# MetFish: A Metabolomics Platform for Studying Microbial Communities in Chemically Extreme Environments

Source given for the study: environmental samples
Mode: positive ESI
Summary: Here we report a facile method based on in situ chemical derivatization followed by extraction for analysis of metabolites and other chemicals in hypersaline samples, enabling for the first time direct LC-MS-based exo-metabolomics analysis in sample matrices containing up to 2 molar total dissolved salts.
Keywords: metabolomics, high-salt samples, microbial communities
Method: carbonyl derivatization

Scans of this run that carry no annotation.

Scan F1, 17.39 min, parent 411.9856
**Large (> 20 %)** 203.094 174.091 171.104
**Small (≤ 20 %)** 411.986 396.962 236.073 204.097 188.070 175.098 172.108 170.096 160.076 156.081 132.081

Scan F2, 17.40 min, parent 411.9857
**Large (> 20 %)** 203.094 174.091 171.104
**Small (≤ 20 %)** 411.986 396.963 236.074 204.097 188.070 187.099 175.098 172.108 170.096 160.076 156.081 132.081

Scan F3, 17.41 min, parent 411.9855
**Large (> 20 %)** 203.094 174.091 171.104
**Small (≤ 20 %)** 411.986 396.962 236.074 204.097 188.071 175.098 172.108 170.097 160.076 156.081 132.081

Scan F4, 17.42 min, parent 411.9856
**Large (> 20 %)** 203.094 174.091 171.104
**Small (≤ 20 %)** 411.986 396.962 236.073 204.097 188.070 175.098 172.108 170.096 160.076 156.081 132.081

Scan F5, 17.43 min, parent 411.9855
**Large (> 20 %)** 203.094 174.091 171.104
**Small (≤ 20 %)** 411.986 396.963 236.074 204.097 188.071 175.098 172.108 170.096 160.076 156.081 132.081

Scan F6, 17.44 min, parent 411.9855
**Large (> 20 %)** 203.094 174.091 171.104
**Small (≤ 20 %)** 411.986 396.963 236.074 204.097 188.071 187.099 175.098 172.108 170.096 160.076 156.081 132.081

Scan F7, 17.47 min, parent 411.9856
**Large (> 20 %)** 203.094 174.091 171.104
**Small (≤ 20 %)** 411.986 396.964 236.074 204.097 188.071 175.098 172.108 170.097 160.076 156.080 132.081

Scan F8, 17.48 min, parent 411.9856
**Large (> 20 %)** 203.094 171.104
**Small (≤ 20 %)** 411.986 396.964 236.074 204.098 188.070 175.098 174.091 172.108 170.096 160.076 156.081 132.081

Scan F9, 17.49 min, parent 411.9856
**Large (> 20 %)** 203.094 174.091 171.104
**Small (≤ 20 %)** 411.987 396.962 236.074 204.097 188.071 175.098 172.108 170.096 160.076 156.081 132.081

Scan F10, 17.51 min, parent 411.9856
**Large (> 20 %)** 203.094 174.091 171.104
**Small (≤ 20 %)** 411.986 396.962 236.074 204.097 188.070 175.098 172.108 170.097 160.076 156.081 132.081

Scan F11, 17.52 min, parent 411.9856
**Large (> 20 %)** 203.094 171.104
**Small (≤ 20 %)** 411.986 396.962 236.074 204.097 188.071 175.098 174.091 172.108 170.096 160.076 156.081 132.081

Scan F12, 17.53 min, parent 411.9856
**Large (> 20 %)** 203.094 171.104
**Small (≤ 20 %)** 411.986 396.963 236.074 204.097 188.070 175.098 174.091 172.108 170.097 160.076 156.081 132.081

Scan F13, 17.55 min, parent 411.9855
**Large (> 20 %)** 203.094 171.104
**Small (≤ 20 %)** 411.986 396.961 236.074 204.097 188.071 175.098 174.091 172.108 170.097 160.076 156.081 132.081

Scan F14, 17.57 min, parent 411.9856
**Large (> 20 %)** 203.094 174.091 171.104
**Small (≤ 20 %)** 411.986 396.963 236.074 204.097 188.070 175.099 172.108 170.096 160.076 156.081 132.081

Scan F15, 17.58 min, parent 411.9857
**Large (> 20 %)** 203.094 174.091 171.104
**Small (≤ 20 %)** 411.986 396.963 236.074 204.097 188.070 187.099 175.098 172.108 170.096 160.076 156.081 132.081

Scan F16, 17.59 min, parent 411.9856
**Large (> 20 %)** 203.094 171.104
**Small (≤ 20 %)** 411.986 396.963 236.074 204.097 188.071 175.099 174.091 172.108 170.097 160.076 156.081 132.081

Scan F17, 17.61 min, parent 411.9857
**Large (> 20 %)** 203.094 174.091 171.104
**Small (≤ 20 %)** 411.987 396.962 236.074 204.098 188.071 175.099 172.108 170.096 160.076 156.081 132.081

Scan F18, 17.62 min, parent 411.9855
**Large (> 20 %)** 203.094 171.104
**Small (≤ 20 %)** 411.986 396.961 236.074 204.097 188.070 187.099 175.098 174.091 172.108 170.096 160.076 156.081 132.081

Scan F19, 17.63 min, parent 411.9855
**Large (> 20 %)** 203.094 174.091 171.104
**Small (≤ 20 %)** 411.986 396.963 236.074 204.098 188.070 175.099 172.108 170.097 160.076 156.081 132.081

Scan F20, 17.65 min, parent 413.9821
**Large (> 20 %)** 203.094 174.091 172.108 171.104
**Small (≤ 20 %)** 413.984 398.961 236.075 204.097 188.071 187.099 175.098 170.097 161.079 160.076 156.081 132.081

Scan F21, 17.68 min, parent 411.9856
**Large (> 20 %)** 203.094 174.091 171.104
**Small (≤ 20 %)** 411.987 396.963 236.074 204.097 188.071 175.098 172.107 170.096 160.076 156.080 132.081

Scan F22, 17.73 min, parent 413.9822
**Large (> 20 %)** 203.094 174.091 172.108 171.104
**Small (≤ 20 %)** 413.984 398.960 236.074 204.097 188.070 175.097 170.097 161.079 160.076 156.081 132.081

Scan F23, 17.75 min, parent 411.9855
**Large (> 20 %)** 203.094 174.091 171.104
**Small (≤ 20 %)** 411.986 396.964 236.074 204.098 188.071 175.099 172.108 170.097 160.076 156.081 132.081

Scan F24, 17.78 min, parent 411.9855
**Large (> 20 %)** 203.094 174.091 171.104
**Small (≤ 20 %)** 411.986 396.963 236.074 204.097 188.070 175.099 172.108 170.096 160.076 156.081 132.081

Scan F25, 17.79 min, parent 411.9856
**Large (> 20 %)** 203.094 174.091 171.104
**Small (≤ 20 %)** 411.986 396.963 236.074 204.098 188.070 175.099 172.108 170.097 160.076 156.081 132.081

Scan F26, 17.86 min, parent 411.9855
**Large (> 20 %)** 203.094 174.091 171.104
**Small (≤ 20 %)** 411.986 396.962 236.073 204.097 188.070 175.099 172.108 170.097 160.076 156.081 132.081

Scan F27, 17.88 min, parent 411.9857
**Large (> 20 %)** 203.094 174.091 171.104
**Small (≤ 20 %)** 411.986 396.963 236.074 204.098 188.070 175.099 172.108 170.097 160.076 156.081 132.081

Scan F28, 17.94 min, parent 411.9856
**Large (> 20 %)** 203.094 174.091 171.104
**Small (≤ 20 %)** 411.986 396.963 236.074 204.098 188.070 175.099 172.108 170.097 160.076 156.081 132.081

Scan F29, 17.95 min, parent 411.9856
**Large (> 20 %)** 203.094 174.091 171.104
**Small (≤ 20 %)** 411.986 396.964 236.074 204.097 188.071 175.099 172.108 170.096 160.076 156.081 132.081

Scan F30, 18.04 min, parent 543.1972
**Large (> 20 %)** 338.177 263.097 234.058 206.064
**Small (≤ 20 %)** 371.121 339.181 323.155 264.103 235.062 219.071 218.063

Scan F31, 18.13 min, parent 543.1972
**Large (> 20 %)** 338.178 263.097 234.058 206.063
**Small (≤ 20 %)** 371.120 357.141 339.180 323.154 264.101 235.062 219.071 218.063 207.066

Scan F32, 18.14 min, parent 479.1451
**Large (> 20 %)** 371.121 338.178 323.154
**Small (≤ 20 %)** 386.146 372.124 356.098 339.180 324.159 211.123

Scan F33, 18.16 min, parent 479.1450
**Large (> 20 %)** 338.177 323.154
**Small (≤ 20 %)** 386.146 372.126 371.121 356.098 339.180 211.123

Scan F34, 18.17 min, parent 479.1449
**Large (> 20 %)** 338.178 323.154
**Small (≤ 20 %)** 430.171 386.144 371.121 356.098 339.181

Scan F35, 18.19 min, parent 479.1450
**Large (> 20 %)** 338.178 323.154
**Small (≤ 20 %)** 386.146 371.121 356.097 342.096 339.181 211.123

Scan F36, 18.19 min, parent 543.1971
**Large (> 20 %)** 338.177 263.097 234.058 206.063
**Small (≤ 20 %)** 371.122 357.142 339.181 323.154 280.100 264.101 235.061 219.071 218.063 204.048

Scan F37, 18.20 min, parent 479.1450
**Large (> 20 %)** 338.178 323.154
**Small (≤ 20 %)** 386.146 371.121 356.099 339.180 211.122

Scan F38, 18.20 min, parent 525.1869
**Large (> 20 %)** 430.171 371.121 338.177
**Small (≤ 20 %)** 481.161 432.186 431.175 419.101 417.159 416.154 415.147 403.144 386.146 372.125 356.102 342.094 339.181 263.096 211.123

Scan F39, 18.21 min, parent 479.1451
**Large (> 20 %)** 338.178 323.154
**Small (≤ 20 %)** 386.147 372.126 371.121 356.098 339.181 324.157

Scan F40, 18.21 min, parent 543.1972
**Large (> 20 %)** 338.178 263.097 234.058 206.063
**Small (≤ 20 %)** 371.122 357.140 339.182 323.153 280.099 264.102 235.062 219.071 218.063 217.055 174.013

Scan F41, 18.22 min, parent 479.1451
**Large (> 20 %)** 338.178 323.154
**Small (≤ 20 %)** 386.146 372.125 371.121 356.098 339.180

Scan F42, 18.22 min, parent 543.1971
**Large (> 20 %)** 338.177 263.097 234.058 206.063
**Small (≤ 20 %)** 371.118 357.142 339.180 323.154 280.101 264.101 235.062 219.071 218.063

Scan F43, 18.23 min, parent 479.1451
**Large (> 20 %)** 338.178 323.154
**Small (≤ 20 %)** 371.121 356.098 339.180 324.156

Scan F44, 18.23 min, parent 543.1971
**Large (> 20 %)** 338.178 263.097 234.058 206.063
**Small (≤ 20 %)** 371.121 357.142 339.180 323.155 280.102 264.101 235.062 219.071 218.064 217.056

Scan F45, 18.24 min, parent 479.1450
**Large (> 20 %)** 338.178 323.154
**Small (≤ 20 %)** 386.144 371.121 356.098 339.181 324.156

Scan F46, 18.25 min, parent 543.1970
**Large (> 20 %)** 338.178 263.097 234.058 206.063
**Small (≤ 20 %)** 371.121 357.141 323.153 235.061 219.071 218.064 217.055

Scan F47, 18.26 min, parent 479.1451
**Large (> 20 %)** 338.177 323.154
**Small (≤ 20 %)** 371.121 356.098 339.181 324.157 211.123

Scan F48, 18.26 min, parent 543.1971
**Large (> 20 %)** 338.178 263.097 234.058 206.063
**Small (≤ 20 %)** 371.122 357.141 339.179 323.154 280.100 264.102 235.062 219.071 218.063 217.055 207.066

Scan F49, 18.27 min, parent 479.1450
**Large (> 20 %)** 338.177 323.154
**Small (≤ 20 %)** 371.121 356.098 339.180 211.123

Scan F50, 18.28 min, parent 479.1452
**Large (> 20 %)** 338.177 323.154
**Small (≤ 20 %)** 372.124 371.121 356.097 339.181 324.157

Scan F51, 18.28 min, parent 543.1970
**Large (> 20 %)** 338.177 263.097 234.058 206.063
**Small (≤ 20 %)** 371.120 357.141 342.094 339.180 323.154 280.099 264.101 235.062 219.071 218.063 217.055 207.066 204.047

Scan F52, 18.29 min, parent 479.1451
**Large (> 20 %)** 338.178 323.154
**Small (≤ 20 %)** 371.121 356.098 339.181 324.159

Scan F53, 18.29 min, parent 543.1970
**Large (> 20 %)** 338.178 263.097 234.058 206.063
**Small (≤ 20 %)** 371.120 357.142 323.155 264.101 235.062 219.071 218.064

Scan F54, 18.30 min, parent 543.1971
**Large (> 20 %)** 338.177 263.097 234.058 206.063
**Small (≤ 20 %)** 371.121 357.140 339.182 325.092 323.154 280.101 264.101 235.061 219.071 218.063 217.056 204.048 174.014

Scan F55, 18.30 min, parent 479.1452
**Large (> 20 %)** 338.177 323.154
**Small (≤ 20 %)** 415.145 386.147 372.126 371.121 356.098 339.181 324.158 211.123

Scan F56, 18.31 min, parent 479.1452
**Large (> 20 %)** 338.178 323.154
**Small (≤ 20 %)** 386.144 371.121 356.098 339.181 324.158 211.123

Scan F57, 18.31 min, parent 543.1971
**Large (> 20 %)** 338.178 263.097 234.058 206.063
**Small (≤ 20 %)** 371.119 357.142 339.181 323.154 280.099 264.102 235.062 219.071 218.064 207.066 204.047

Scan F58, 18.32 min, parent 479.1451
**Large (> 20 %)** 338.178 323.154
**Small (≤ 20 %)** 371.121 356.097 339.181 324.156 211.123

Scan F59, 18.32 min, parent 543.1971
**Large (> 20 %)** 338.178 263.097 234.058 206.063
**Small (≤ 20 %)** 371.121 357.143 339.180 323.155 280.100 264.103 235.062 219.072 218.063 217.055 204.048

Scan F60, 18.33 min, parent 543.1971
**Large (> 20 %)** 338.178 263.097 234.058 206.063
**Small (≤ 20 %)** 371.121 357.142 342.096 339.181 323.155 280.100 264.101 235.062 219.071 218.063 217.056 204.048

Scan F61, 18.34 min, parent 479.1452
**Large (> 20 %)** 338.178 323.154
**Small (≤ 20 %)** 430.171 386.147 371.121 356.099 339.181 324.157 211.123

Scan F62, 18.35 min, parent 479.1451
**Large (> 20 %)** 338.177 323.154
**Small (≤ 20 %)** 386.145 371.121 356.098 339.181 324.157

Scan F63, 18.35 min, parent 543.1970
**Large (> 20 %)** 338.177 263.097 234.058 206.063
**Small (≤ 20 %)** 371.121 357.141 339.182 323.154 280.099 264.102 235.061 219.071 218.063 217.055 204.048 174.013

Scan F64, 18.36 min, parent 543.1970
**Large (> 20 %)** 338.178 263.097 234.058 206.063
**Small (≤ 20 %)** 371.121 357.142 339.181 323.155 264.103 235.061 219.071 218.063 217.055 207.066 204.047 174.013

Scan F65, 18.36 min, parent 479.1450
**Large (> 20 %)** 338.178 323.154
**Small (≤ 20 %)** 386.143 371.121 356.098 339.181 324.157

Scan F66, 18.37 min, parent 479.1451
**Large (> 20 %)** 338.178 323.154
**Small (≤ 20 %)** 371.121 356.098 339.181 324.157

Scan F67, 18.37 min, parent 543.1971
**Large (> 20 %)** 338.177 263.097 234.058 206.063
**Small (≤ 20 %)** 371.121 357.143 339.182 323.154 264.102 235.062 219.071 218.063 217.056 207.066 204.048 174.013

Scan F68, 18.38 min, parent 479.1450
**Large (> 20 %)** 338.177 323.154
**Small (≤ 20 %)** 386.145 371.121 356.098 339.180 324.159

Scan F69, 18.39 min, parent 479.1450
**Large (> 20 %)** 338.178 323.154
**Small (≤ 20 %)** 386.147 371.121 356.098 339.180

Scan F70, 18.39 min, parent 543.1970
**Large (> 20 %)** 338.177 263.097 234.058 206.063
**Small (≤ 20 %)** 371.120 357.142 339.180 323.154 280.099 264.101 235.061 219.072 218.063 217.055 204.047 174.014

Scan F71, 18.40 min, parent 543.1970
**Large (> 20 %)** 338.177 263.097 234.058 206.063
**Small (≤ 20 %)** 387.153 371.120 357.142 339.181 323.153 314.100 264.101 235.062 220.078 219.071 218.063 217.055 204.048

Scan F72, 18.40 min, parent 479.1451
**Large (> 20 %)** 338.177 323.154
**Small (≤ 20 %)** 386.146 371.121 356.098 339.181 211.123

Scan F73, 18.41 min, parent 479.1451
**Large (> 20 %)** 338.178 323.154
**Small (≤ 20 %)** 371.121 356.098 339.181 324.157

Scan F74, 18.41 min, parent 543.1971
**Large (> 20 %)** 338.178 263.097 234.058 206.063
**Small (≤ 20 %)** 371.121 357.144 339.179 323.154 280.099 264.102 235.062 219.071 218.063 217.055 207.066 204.048
